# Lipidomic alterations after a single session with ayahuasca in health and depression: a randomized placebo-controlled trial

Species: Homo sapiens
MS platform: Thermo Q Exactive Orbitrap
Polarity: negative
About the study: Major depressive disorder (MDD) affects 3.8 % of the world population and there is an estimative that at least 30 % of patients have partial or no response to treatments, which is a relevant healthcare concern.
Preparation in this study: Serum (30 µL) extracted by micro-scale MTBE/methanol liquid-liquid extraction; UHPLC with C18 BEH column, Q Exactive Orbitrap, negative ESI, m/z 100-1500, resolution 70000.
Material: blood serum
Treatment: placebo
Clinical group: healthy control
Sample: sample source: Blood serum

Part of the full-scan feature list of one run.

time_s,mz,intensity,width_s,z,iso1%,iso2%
693,523.2558,2.8e5,14,-,-,-
693,394.2705,2.2e5,6,-,-,-
693,397.1618,2.1e5,6,-,-,-
693,243.0874,2.0e5,5,-,-,-
693,216.9177,1.8e5,10,-,-,-
694,509.3534,3.1e5,34,-,-,-
694,337.2054,2.4e5,11,-,-,-
694,467.3740,2.3e5,16,-,-,-
695,745.7806,3.6e5,6,-,-,-
695,450.1983,2.3e5,12,-,-,-
695,300.0806,2.3e5,8,-,-,-
695,311.2228,2.6e5,18,-,-,-
695,443.2288,2.4e5,14,-,-,-
695,125.9948,2.4e5,15,-,-,-
695,443.0454,1.8e5,7,-,-,-
696,670.5738,3.7e5,51,-,-,-
696,577.5925,3.1e5,9,-,-,-
696,418.2153,3.0e5,27,-,-,-
696,485.3084,2.8e5,19,-,-,-
696,271.1553,2.7e5,17,-,-,-
696,491.2484,2.7e5,6,-,-,-
696,591.5719,2.7e5,5,-,-,-
696,441.0182,2.6e5,11,-,-,-
696,469.1578,2.5e5,21,-,-,-
696,389.2901,2.2e5,11,-,-,-
696,341.1604,2.2e5,10,-,-,-
697,224.0233,2.5e5,3,-,-,-
697,209.0671,2.3e5,11,-,-,-
697,465.2256,2.0e5,6,-,-,-
697,178.9783,1.8e5,12,-,-,-
697,487.2547,2.6e5,21,-,-,-
697,520.9708,2.2e5,16,-,-,-
697,151.0765,2.2e5,12,-,-,-
698,461.2755,2.8e5,4,-,-,-
698,760.7996,2.5e5,6,-,-,-
698,140.9724,1.8e5,3,-,-,-
698,353.3424,1.7e5,6,-,-,-
699,329.2333,3.5e5,93,-,-,-
699,487.2907,3.4e5,64,-,-,-
699,391.2338,2.3e5,16,-,-,-
